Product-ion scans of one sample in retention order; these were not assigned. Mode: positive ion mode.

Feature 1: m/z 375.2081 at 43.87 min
123.1161 <20> | 189.1821 <34> | 263.1539 <32> | 319.1856 <999> | 320.2701 <41> | 357.3424 <107>

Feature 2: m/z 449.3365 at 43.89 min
309.2102 <48> | 389.3950 <62> | 391.3806 <85> | 393.3820 <86> | 405.0775 <54> | 413.3865 <55> | 419.5024 <64> | 431.4620 <999> | 432.4535 <65> | 433.2559 <96>

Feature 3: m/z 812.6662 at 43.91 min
95.0855 <21> | 110.0213 <33> | 120.9657 <160> | 184.0727 <333> | 207.9973 <999> | 605.5470 <285> | 627.5291 <142>

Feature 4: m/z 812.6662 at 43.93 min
184.1418 <97> | 207.9566 <434> | 326.3531 <481> | 487.3536 <882> | 605.6866 <468> | 627.6481 <999> | 714.7386 <203> | 725.6897 <558> | 753.8589 <94> | 794.8627 <113>

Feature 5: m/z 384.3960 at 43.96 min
97.1007 <21> | 310.3096 <697> | 323.3300 <804> | 366.3717 <999>

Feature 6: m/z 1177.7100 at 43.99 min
723.5566 <21> | 724.5558 <25> | 884.6041 <142> | 885.6074 <428> | 886.6098 <999> | 1133.7151 <90> | 1159.7010 <31> | 1177.7015 <83>

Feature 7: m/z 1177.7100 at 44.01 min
884.7932 <138> | 885.7838 <431> | 886.7700 <999> | 1133.9315 <21> | 1159.8724 <56>

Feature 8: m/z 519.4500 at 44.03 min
364.3702 <133> | 365.4327 <135> | 405.4229 <137> | 406.4208 <799> | 407.4094 <999> | 446.5487 <53> | 461.5594 <53> | 501.5872 <274> | 502.5416 <49> | 504.6042 <209>

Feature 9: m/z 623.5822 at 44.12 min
286.2411 <999> | 337.3432 <317> | 339.2429 <36> | 547.6722 <419> | 563.5130 <39> | 565.5747 <50> | 567.3669 <106> | 591.5959 <34> | 605.6037 <139> | 606.5189 <87>

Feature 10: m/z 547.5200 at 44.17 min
209.2327 <20> | 210.1619 <999> | 210.9682 <24> | 227.1923 <328> | 512.6658 <31> | 529.5803 <118> | 530.5782 <837> | 531.4909 <31>

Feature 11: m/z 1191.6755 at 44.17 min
170.9955 <54> | 261.0271 <999> | 279.0377 <291> | 321.0482 <130> | 380.2455 <126> | 542.2971 <538> | 884.6021 <416> | 900.5773 <706> | 1147.6884 <84> | 1191.6755 <116>

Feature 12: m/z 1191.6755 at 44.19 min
542.3999 <152> | 662.4335 <27> | 780.6865 <58> | 882.7327 <35> | 884.7424 <250> | 900.7001 <999> | 1173.8877 <130>

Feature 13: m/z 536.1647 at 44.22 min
149.0445 <521> | 167.0551 <146> | 221.0836 <107> | 223.0630 <103> | 281.0506 <599> | 299.0612 <999> | 341.0170 <81> | 344.9756 <207> | 359.0278 <164> | 415.0356 <465>

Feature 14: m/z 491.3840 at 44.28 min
378.3945 <70> | 403.2762 <52> | 417.4687 <59> | 431.4864 <139> | 433.3818 <153> | 434.4819 <118> | 435.4311 <122> | 455.4276 <118> | 473.4631 <999> | 474.4648 <131>

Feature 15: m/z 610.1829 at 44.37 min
149.0443 <220> | 221.0834 <301> | 239.0939 <184> | 281.0501 <147> | 285.0086 <405> | 299.0607 <252> | 355.0685 <999> | 400.9833 <132> | 415.0354 <91> | 418.9937 <99>

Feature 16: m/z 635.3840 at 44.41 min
401.2499 <24> | 457.3158 <298> | 513.3691 <101> | 523.3092 <49> | 579.3683 <999> | 618.5032 <27>

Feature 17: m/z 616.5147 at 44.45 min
415.3372 <188> | 476.3875 <254> | 557.7059 <143> | 558.5870 <527> | 580.5437 <151> | 581.6664 <230> | 598.5076 <999> | 599.5488 <935> | 600.6177 <161> | 607.5893 <253>

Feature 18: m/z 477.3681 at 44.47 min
361.3747 <39> | 401.4248 <43> | 417.3506 <107> | 420.4456 <51> | 421.3975 <68> | 431.4541 <35> | 433.5198 <43> | 445.5131 <83> | 459.4245 <999> | 460.4166 <353>

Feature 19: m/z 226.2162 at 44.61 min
100.1090 <237> | 141.1307 <111> | 150.1519 <301> | 153.2020 <24> | 154.1935 <23> | 166.1644 <474> | 167.1331 <999> | 190.1638 <46> | 208.1602 <380> | 209.1977 <202>

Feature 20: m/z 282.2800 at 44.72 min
111.0978 <54> | 121.0376 <78> | 125.1296 <102> | 149.1625 <61> | 184.2351 <57> | 212.2280 <79> | 247.2508 <293> | 254.2932 <189> | 264.2778 <999> | 265.2628 <886>

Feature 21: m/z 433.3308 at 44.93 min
85.0476 <275> | 127.0860 <663> | 141.0733 <732> | 275.1250 <941> | 289.0890 <999> | 293.1929 <434> | 307.2299 <454> | 320.9852 <600> | 322.9523 <459> | 415.4732 <288>

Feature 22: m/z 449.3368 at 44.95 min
337.3685 <54> | 389.4779 <83> | 391.3108 <223> | 393.3148 <128> | 403.4690 <61> | 417.4799 <168> | 419.4925 <53> | 431.5192 <999> | 432.3657 <107> | 433.2383 <117>

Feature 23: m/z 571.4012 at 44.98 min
123.1164 <369> | 124.1198 <183> | 133.0856 <64> | 312.2968 <89> | 313.2998 <87> | 368.3512 <332> | 369.3543 <742> | 370.3572 <999> | 371.3598 <117> | 396.3738 <55>

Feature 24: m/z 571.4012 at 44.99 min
369.4193 <812> | 370.4197 <999> | 371.3759 <380> | 372.3622 <93> | 513.4690 <106> | 515.3969 <135> | 552.8845 <143> | 553.5598 <581> | 554.4629 <269> | 562.9092 <147>

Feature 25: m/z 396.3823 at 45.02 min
111.1040 <63> | 129.0513 <80> | 268.3080 <520> | 284.3416 <114> | 322.3786 <39> | 338.4005 <165> | 364.3692 <70> | 368.4529 <58> | 378.4126 <999> | 379.4360 <202>

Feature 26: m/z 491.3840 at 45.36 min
417.3923 <94> | 431.4035 <157> | 433.4792 <147> | 434.4781 <152> | 455.4956 <150> | 459.3232 <86> | 472.8430 <99> | 473.5027 <999> | 474.4212 <161> | 482.7755 <84>

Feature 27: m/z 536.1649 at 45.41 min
149.0443 <662> | 167.0548 <184> | 221.0833 <112> | 223.0628 <74> | 225.0419 <104> | 281.0501 <584> | 299.0607 <999> | 344.9749 <361> | 359.0271 <131> | 415.0349 <142>

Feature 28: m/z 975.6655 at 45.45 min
674.5374 <286> | 855.8789 <340> | 887.6282 <269> | 889.5594 <278> | 890.6305 <999> | 891.4191 <280> | 915.9327 <326> | 924.2625 <315> | 940.8208 <588> | 957.7834 <318>

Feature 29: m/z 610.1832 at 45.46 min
149.0444 <154> | 221.0836 <239> | 239.0941 <156> | 255.2312 <85> | 281.0506 <123> | 285.0090 <259> | 299.0610 <207> | 355.0689 <999> | 400.9837 <108> | 415.0355 <102>

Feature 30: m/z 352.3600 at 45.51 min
212.2003 <45> | 226.2254 <79> | 240.2508 <75> | 254.2536 <67> | 268.2820 <65> | 282.3042 <98> | 296.2882 <62> | 317.3607 <468> | 334.3563 <92> | 335.3824 <999>

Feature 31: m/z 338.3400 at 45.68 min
170.2224 <35> | 191.2155 <31> | 198.1565 <62> | 226.2625 <74> | 254.2946 <60> | 268.1857 <65> | 282.3279 <58> | 303.3226 <508> | 320.3230 <117> | 321.3199 <999>

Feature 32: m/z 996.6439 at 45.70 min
662.5651 <560> | 827.3317 <321> | 876.6594 <350> | 911.7755 <582> | 918.7592 <326> | 937.9116 <585> | 938.7700 <398> | 970.2639 <351> | 978.9253 <999> | 979.8914 <559>

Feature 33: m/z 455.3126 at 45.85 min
175.0670 <86> | 315.2307 <176> | 329.2999 <163> | 371.2631 <181> | 395.4033 <113> | 399.3717 <135> | 419.4995 <100> | 437.4021 <999> | 438.5067 <221> | 441.2968 <111>

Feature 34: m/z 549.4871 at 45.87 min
237.1882 <145> | 239.1728 <107> | 475.5609 <111> | 489.5634 <102> | 493.3228 <999> | 494.3349 <82> | 517.5505 <92> | 531.4633 <541> | 532.4322 <176> | 541.1576 <115>

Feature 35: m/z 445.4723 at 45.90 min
132.0954 <651> | 139.1576 <20> | 289.2468 <23> | 305.3210 <23> | 307.2086 <62> | 314.3696 <999> | 389.3488 <28> | 427.3952 <114> | 429.0940 <413> | 430.1116 <23>

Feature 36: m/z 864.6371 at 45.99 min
227.1914 <670> | 255.2278 <999> | 463.2849 <93> | 487.4609 <50> | 509.3000 <251> | 515.4646 <43> | 679.6719 <31> | 805.6532 <51> | 846.6927 <126> | 847.7002 <376>

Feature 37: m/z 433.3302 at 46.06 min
85.0931 <163> | 127.0467 <425> | 141.0318 <538> | 275.0873 <946> | 289.0646 <999> | 293.1371 <251> | 307.1797 <257> | 320.9309 <250> | 322.9100 <249> | 415.3511 <267>

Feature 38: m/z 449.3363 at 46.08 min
151.1040 <46> | 307.3356 <30> | 347.4242 <30> | 361.3785 <35> | 389.4380 <54> | 393.4248 <57> | 413.4154 <86> | 431.4479 <999> | 432.4628 <70> | 433.2112 <64>

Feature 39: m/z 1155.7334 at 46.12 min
843.1958 <574> | 899.7020 <659> | 972.9305 <638> | 1039.8724 <716> | 1095.6943 <626> | 1110.0330 <629> | 1112.5643 <568> | 1113.3873 <999> | 1126.0126 <689> | 1137.6584 <737>

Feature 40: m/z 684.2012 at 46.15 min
149.0443 <309> | 221.0834 <332> | 225.0419 <293> | 239.0938 <219> | 285.0088 <241> | 299.0606 <175> | 341.0166 <493> | 355.0684 <522> | 359.0271 <999> | 429.0871 <253>

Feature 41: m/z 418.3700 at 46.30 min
149.0169 <147> | 266.2760 <358> | 359.3767 <137> | 362.4069 <133> | 372.3764 <147> | 383.3368 <135> | 400.3851 <999> | 401.2402 <665> | 402.4914 <474> | 403.4019 <324>

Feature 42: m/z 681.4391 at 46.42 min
184.0725 <999> | 185.0766 <117> | 227.1995 <213> | 228.2034 <66> | 283.2643 <87> | 288.2423 <66> | 300.8849 <77> | 363.1699 <105> | 556.4703 <340> | 557.4703 <381>

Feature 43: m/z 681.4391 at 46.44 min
556.6099 <471> | 557.6345 <866> | 621.3570 <403> | 623.6816 <542> | 625.6215 <268> | 645.6956 <213> | 646.6158 <210> | 662.7822 <247> | 663.6351 <999> | 664.6044 <775>

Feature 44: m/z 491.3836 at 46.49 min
123.0241 <73> | 271.1765 <52> | 389.4347 <49> | 403.2725 <64> | 417.4320 <67> | 431.5010 <207> | 455.4713 <95> | 473.4871 <999> | 474.4694 <83> | 482.7430 <62>

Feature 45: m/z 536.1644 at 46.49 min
149.0443 <515> | 167.0549 <146> | 221.0835 <107> | 223.0628 <101> | 281.0503 <605> | 299.0609 <999> | 341.0168 <79> | 344.9752 <216> | 359.0275 <169> | 415.0352 <469>

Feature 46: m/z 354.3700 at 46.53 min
266.9989 <51> | 284.3024 <999> | 285.3278 <153> | 286.2805 <355> | 294.2338 <43> | 296.2535 <166> | 318.3357 <53> | 322.2837 <46> | 336.2716 <189> | 337.2844 <135>

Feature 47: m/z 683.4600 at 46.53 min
109.1006 <49> | 125.8451 <37> | 132.1380 <161> | 167.9481 <34> | 296.3297 <43> | 314.3402 <242> | 318.1880 <35> | 370.4032 <323> | 552.6055 <999> | 647.4958 <37>

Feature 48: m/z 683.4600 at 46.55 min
429.2378 <134> | 551.6073 <90> | 552.7755 <999> | 607.6029 <100> | 623.5292 <118> | 624.6156 <110> | 625.6669 <161> | 664.9110 <125> | 665.5621 <487> | 666.5182 <163>

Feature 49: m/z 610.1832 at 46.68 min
149.0443 <468> | 221.0834 <519> | 239.0939 <341> | 281.0500 <283> | 285.0087 <990> | 299.0607 <507> | 344.9749 <159> | 355.0685 <999> | 400.9832 <258> | 418.9940 <182>

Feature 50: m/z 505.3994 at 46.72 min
407.3753 <58> | 417.3798 <56> | 445.3990 <88> | 447.4642 <74> | 449.4565 <52> | 459.5162 <53> | 469.5042 <99> | 487.4386 <999> | 488.4211 <104> | 496.9258 <117>

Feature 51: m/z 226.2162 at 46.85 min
100.1361 <173> | 141.1685 <179> | 150.1556 <274> | 155.1768 <62> | 166.0572 <458> | 167.1457 <999> | 168.0786 <68> | 184.1248 <122> | 208.2292 <313> | 209.2244 <236>

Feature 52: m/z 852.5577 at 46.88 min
106.8888 <108> | 184.0727 <999> | 207.9977 <69> | 223.9725 <105> | 326.1398 <67> | 597.2493 <68> | 605.7697 <77> | 681.3013 <69> | 719.0922 <74> | 765.4436 <927>

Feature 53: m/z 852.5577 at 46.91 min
287.0413 <214> | 451.2368 <77> | 667.7169 <131> | 765.5804 <999> | 766.9785 <102> | 792.7332 <114> | 793.6783 <223> | 816.7496 <83> | 817.6666 <89> | 834.6978 <356>

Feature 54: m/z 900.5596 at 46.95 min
133.0848 <113> | 135.1180 <60> | 184.0725 <999> | 227.2040 <56> | 281.2460 <311> | 309.2769 <352> | 500.6050 <60> | 606.4272 <75> | 813.4742 <87> | 855.7757 <66>

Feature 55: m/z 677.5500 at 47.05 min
124.9994 <26> | 184.0727 <999> | 185.0763 <282> | 186.0770 <128>

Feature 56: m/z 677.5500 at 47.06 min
184.0547 <999> | 185.0328 <315> | 186.0204 <148> | 617.5932 <29> | 621.6237 <22> | 659.6608 <237> | 660.6674 <23>

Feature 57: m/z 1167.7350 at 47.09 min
310.0932 <317> | 535.6155 <378> | 697.7097 <344> | 801.7803 <323> | 962.8821 <341> | 1030.9353 <316> | 1045.6553 <445> | 1080.5081 <853> | 1119.9022 <430> | 1149.8263 <999>

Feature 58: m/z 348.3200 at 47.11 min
86.0369 <81> | 168.0204 <56> | 170.0395 <54> | 263.2298 <89> | 288.2327 <102> | 290.3557 <67> | 313.1609 <80> | 327.3127 <75> | 330.3497 <999> | 331.2289 <571>

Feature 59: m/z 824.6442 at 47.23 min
227.1483 <762> | 255.1613 <999> | 255.7940 <51> | 299.2698 <23> | 359.3071 <37> | 387.3708 <38> | 765.4917 <91> | 806.6774 <41> | 807.6788 <74>

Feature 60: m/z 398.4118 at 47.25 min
299.2926 <308> | 338.3702 <57> | 339.2206 <36> | 340.3277 <40> | 342.3307 <76> | 356.4030 <38> | 363.3967 <82> | 366.3894 <160> | 380.4238 <999> | 381.4019 <619>

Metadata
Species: Homo sapiens
Mass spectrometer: LTQ Orbitrap Velos
Method: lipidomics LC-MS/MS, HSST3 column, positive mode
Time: 0 h
Treatment: icMERS-CoV infection
Material: primary lung fibroblasts
Data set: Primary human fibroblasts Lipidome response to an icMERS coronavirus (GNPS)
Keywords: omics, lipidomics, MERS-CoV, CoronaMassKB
